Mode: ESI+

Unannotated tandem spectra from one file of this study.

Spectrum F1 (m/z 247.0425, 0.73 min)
strong (>30%): 247.0425

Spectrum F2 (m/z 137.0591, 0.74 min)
strong (>30%): 136.0620
medium (5-30%): 137.0651
weak (<5%): 137.0590

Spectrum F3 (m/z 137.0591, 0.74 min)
strong (>30%): 95.0438 120.0391
medium (5-30%): 50.0065 120.0317

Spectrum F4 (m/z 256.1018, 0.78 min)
strong (>30%): 255.0974 256.1018

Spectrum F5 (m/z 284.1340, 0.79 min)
strong (>30%): 284.1342

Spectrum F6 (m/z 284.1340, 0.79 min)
strong (>30%): 51.5536 56.9225 96.8329 96.8381 103.6380 242.5399

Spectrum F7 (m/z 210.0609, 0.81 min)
strong (>30%): 210.0609
weak (<5%): 206.0665

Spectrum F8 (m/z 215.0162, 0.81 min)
strong (>30%): 215.0162
weak (<5%): 213.0161

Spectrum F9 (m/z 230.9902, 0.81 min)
strong (>30%): 230.9902

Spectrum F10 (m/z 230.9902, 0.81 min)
strong (>30%): 70.0661 74.0691 88.0400 116.0708 128.9509 143.0014 158.9612 171.0768 196.0607
medium (5-30%): 65.9597 96.9069 105.8673

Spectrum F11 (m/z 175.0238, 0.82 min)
strong (>30%): 175.0238
medium (5-30%): 171.0290

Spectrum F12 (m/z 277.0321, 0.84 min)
strong (>30%): 277.0322

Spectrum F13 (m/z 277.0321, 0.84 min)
strong (>30%): 277.0332
medium (5-30%): 71.2518 72.3049 73.5588 96.8372

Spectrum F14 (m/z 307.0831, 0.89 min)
strong (>30%): 307.0831

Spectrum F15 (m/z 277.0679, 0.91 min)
strong (>30%): 277.0680

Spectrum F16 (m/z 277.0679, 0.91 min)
strong (>30%): 73.0194 87.1242 277.0642

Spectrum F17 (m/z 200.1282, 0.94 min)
strong (>30%): 200.1282

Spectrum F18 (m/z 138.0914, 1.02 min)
strong (>30%): 138.0914

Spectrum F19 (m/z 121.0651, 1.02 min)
strong (>30%): 121.0651

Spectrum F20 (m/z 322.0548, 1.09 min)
strong (>30%): 322.0549

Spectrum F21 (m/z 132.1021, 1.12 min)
strong (>30%): 132.1021
weak (<5%): 128.1073

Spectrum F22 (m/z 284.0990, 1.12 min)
strong (>30%): 284.0991

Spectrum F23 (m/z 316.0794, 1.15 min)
strong (>30%): 316.0795

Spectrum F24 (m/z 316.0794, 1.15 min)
strong (>30%): 316.0796
medium (5-30%): 96.8337
weak (<5%): 51.5544 59.8049 74.1094 137.3602 197.5343

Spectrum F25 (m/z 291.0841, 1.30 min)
strong (>30%): 291.0841

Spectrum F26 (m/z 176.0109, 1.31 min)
strong (>30%): 176.0110

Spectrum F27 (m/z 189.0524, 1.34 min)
strong (>30%): 189.0524

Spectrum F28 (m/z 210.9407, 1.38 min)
strong (>30%): 210.9407

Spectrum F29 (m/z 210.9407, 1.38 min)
strong (>30%): 57.3913 58.3345 70.7236 96.8368 136.1843 187.9165 210.9415

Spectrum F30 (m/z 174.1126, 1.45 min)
strong (>30%): 174.1126

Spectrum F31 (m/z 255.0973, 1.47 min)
strong (>30%): 255.0973

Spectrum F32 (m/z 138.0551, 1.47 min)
strong (>30%): 136.0620 138.0551

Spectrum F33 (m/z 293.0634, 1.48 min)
strong (>30%): 293.0634

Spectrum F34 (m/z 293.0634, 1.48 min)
strong (>30%): 293.0638
weak (<5%): 53.9992 71.0331 116.1003 261.7554

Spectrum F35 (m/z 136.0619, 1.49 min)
strong (>30%): 136.0620

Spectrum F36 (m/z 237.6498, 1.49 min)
strong (>30%): 237.6499

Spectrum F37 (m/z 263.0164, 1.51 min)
strong (>30%): 263.0163

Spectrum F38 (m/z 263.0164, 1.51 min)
strong (>30%): 263.0161
medium (5-30%): 53.0054 124.1143 161.9318

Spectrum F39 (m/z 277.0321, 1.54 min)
strong (>30%): 277.0321

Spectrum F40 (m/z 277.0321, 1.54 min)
strong (>30%): 64.8416 70.2182 74.1150 88.6216 96.8338 154.3013 164.4832 258.4091 277.0336

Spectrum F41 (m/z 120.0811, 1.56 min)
strong (>30%): 120.0811

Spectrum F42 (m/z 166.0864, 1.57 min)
strong (>30%): 166.0864

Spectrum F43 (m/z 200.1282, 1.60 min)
strong (>30%): 200.1282

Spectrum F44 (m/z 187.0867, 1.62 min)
strong (>30%): 187.0867

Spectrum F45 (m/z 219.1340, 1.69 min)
strong (>30%): 219.1340

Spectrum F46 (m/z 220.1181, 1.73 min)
strong (>30%): 220.1180

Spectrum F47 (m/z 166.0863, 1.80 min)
strong (>30%): 166.0864

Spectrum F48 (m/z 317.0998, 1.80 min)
strong (>30%): 317.0998

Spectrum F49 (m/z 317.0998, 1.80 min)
strong (>30%): 317.0988
medium (5-30%): 50.4824 51.5555 59.1871 61.5619 65.2995 96.8369 110.7080 164.1293 212.4623
weak (<5%): 50.8759

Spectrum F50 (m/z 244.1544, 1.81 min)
strong (>30%): 244.1544

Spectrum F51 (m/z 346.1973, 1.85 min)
strong (>30%): 346.1973

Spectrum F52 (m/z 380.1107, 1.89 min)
strong (>30%): 380.1105

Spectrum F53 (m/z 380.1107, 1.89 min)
strong (>30%): 380.1107
medium (5-30%): 72.8940
weak (<5%): 70.0518 94.9283 175.1555 219.2370 219.8585 222.0241

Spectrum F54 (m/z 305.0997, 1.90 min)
strong (>30%): 305.0997

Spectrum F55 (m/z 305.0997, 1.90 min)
strong (>30%): 305.1001
medium (5-30%): 53.0299 74.1069 77.0820 228.9375

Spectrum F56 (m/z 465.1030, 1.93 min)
strong (>30%): 465.1029

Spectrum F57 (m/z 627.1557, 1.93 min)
strong (>30%): 627.1555

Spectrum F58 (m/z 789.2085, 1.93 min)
strong (>30%): 789.2084

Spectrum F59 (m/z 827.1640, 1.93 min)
strong (>30%): 827.1637

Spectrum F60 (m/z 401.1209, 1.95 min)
strong (>30%): 401.1209

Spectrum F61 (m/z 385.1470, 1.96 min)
strong (>30%): 385.1468

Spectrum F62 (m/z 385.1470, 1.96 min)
strong (>30%): 385.1470
weak (<5%): 72.0075 83.9504 137.8416 335.9916

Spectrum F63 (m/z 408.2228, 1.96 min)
strong (>30%): 408.2227
